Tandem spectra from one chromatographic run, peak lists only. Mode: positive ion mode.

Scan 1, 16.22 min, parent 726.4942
535.2921   8
591.3568   8
647.4228   26
648.4267   14
655.4836   7
656.4977   5
685.4363   100
686.4399   46
687.4422   9
723.5546   5

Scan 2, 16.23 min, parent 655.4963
237.1149   6
375.2478   68
376.2578   17
377.2738   9
401.2655   66
402.2805   11
553.4608   7
595.4943   6
653.5567   6
655.4937   100

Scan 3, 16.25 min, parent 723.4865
375.2503   14
401.2662   9
495.2693   11
551.3256   12
591.3572   10
647.4174   15
655.4969   26
656.4954   16
685.4363   100
686.4320   22

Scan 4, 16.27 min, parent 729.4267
301.2123   8
451.2149   7
473.1998   8
647.4285   7
648.4336   7
683.4235   14
685.4390   84
686.4327   64
687.4474   13
729.4319   100

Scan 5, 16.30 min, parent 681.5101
319.2270   10
341.2484   11
401.2666   100
402.2697   43
403.2766   14
495.2655   15
573.4834   14
621.4846   20
622.5030   10
681.5046   96

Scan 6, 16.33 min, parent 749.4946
401.2689   58
402.2642   19
681.5057   100
682.5068   52
683.5049   9
683.5433   12
684.5561   8
709.3782   50
710.3839   22
711.3768   26

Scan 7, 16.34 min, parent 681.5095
125.0217   4
401.2658   100
402.2705   24
403.2689   6
681.5070   71

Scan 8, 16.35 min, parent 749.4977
401.2045   3
401.2658   66
402.2688   21
403.2697   4
681.5073   100
682.5121   45
683.5146   12
709.3830   17
710.3853   3
711.3659   4

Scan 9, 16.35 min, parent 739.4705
153.0428   3
225.0405   4
401.2657   77
402.2693   19
403.2657   3
621.4710   4
681.5046   100
682.5049   45
683.5121   12
685.5350   4

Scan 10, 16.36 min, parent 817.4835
237.1058   6
281.1457   4
401.2658   51
402.2649   14
681.5067   100
682.5085   44
683.5110   6

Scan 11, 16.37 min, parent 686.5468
323.2568   19
324.2536   19
385.2679   35
401.2728   17
402.2673   60
403.2740   29
573.4910   20
683.5078   45
684.5178   24
686.5369   100

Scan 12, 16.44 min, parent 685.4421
321.2377   9
401.2655   8
573.4841   5
621.4781   6
623.5018   3
624.5034   3
669.4919   7
682.5072   8
683.5195   21
685.4321   100

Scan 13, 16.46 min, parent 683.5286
125.0208   14
321.2420   41
323.2522   14
399.2522   12
401.2654   72
402.2711   24
551.3353   12
573.4830   29
681.5034   76
683.5232   100

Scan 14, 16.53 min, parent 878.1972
359.0529   36
360.0564   10
433.0737   37
434.0768   12
467.1013   39
468.0972   14
469.0995   11
541.1216   100
542.1190   42
543.1207   26

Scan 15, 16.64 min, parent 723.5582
148.9964   12
361.2700   10
362.2796   4
445.2923   39
446.2950   9
597.4827   8
598.4917   3
685.4313   20
686.4397   7
723.5508   100

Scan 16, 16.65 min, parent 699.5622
87.0473   4
95.0880   6
359.2561   10
360.2503   5
573.4855   5
575.5018   12
641.5188   11
642.4940   6
697.5372   13
699.5556   100

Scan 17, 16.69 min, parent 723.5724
148.9973   13
361.2706   27
362.2701   7
445.2913   100
446.2968   25
467.2571   7
575.5052   12
685.4330   41
686.4373   10
721.5414   10

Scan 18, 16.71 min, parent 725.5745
148.9982   20
361.2699   15
363.2849   9
445.2892   24
597.4840   10
685.4335   88
686.4333   36
723.4905   13
723.5507   72
725.5643   100

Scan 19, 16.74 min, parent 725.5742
148.9965   7
363.2862   6
445.2843   2
446.3004   2
597.4813   5
657.4968   2
685.4335   29
686.4380   16
723.5558   18
725.5659   100

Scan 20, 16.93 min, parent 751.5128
125.0233   3
401.2648   71
402.2680   19
403.2742   10
581.4883   2
683.4174   3
683.5220   100
684.5286   41
685.5276   13
709.3804   4

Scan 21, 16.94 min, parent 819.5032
123.0442   5
401.2671   81
402.2561   10
683.5168   100
684.5259   49
685.5248   13

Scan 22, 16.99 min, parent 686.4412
125.0195   6
401.2685   100
402.2710   27
403.2718   8
574.4978   2
581.4894   5
683.5211   58
684.5284   42
686.4410   26

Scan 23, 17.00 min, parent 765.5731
229.0342   7
337.1667   6
401.2627   6
403.2872   32
404.2919   13
615.4232   7
705.4579   6
705.5538   10
706.5404   8
765.5681   100

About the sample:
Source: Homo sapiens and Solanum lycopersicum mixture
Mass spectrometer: maXis
Run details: material: mixture of human serum (NIST SRM 1950), human fecal extracts and tomato seedling extract; serum percent: 0; extract: 70/30 methanol/water, SPE Oasis HLB
Project: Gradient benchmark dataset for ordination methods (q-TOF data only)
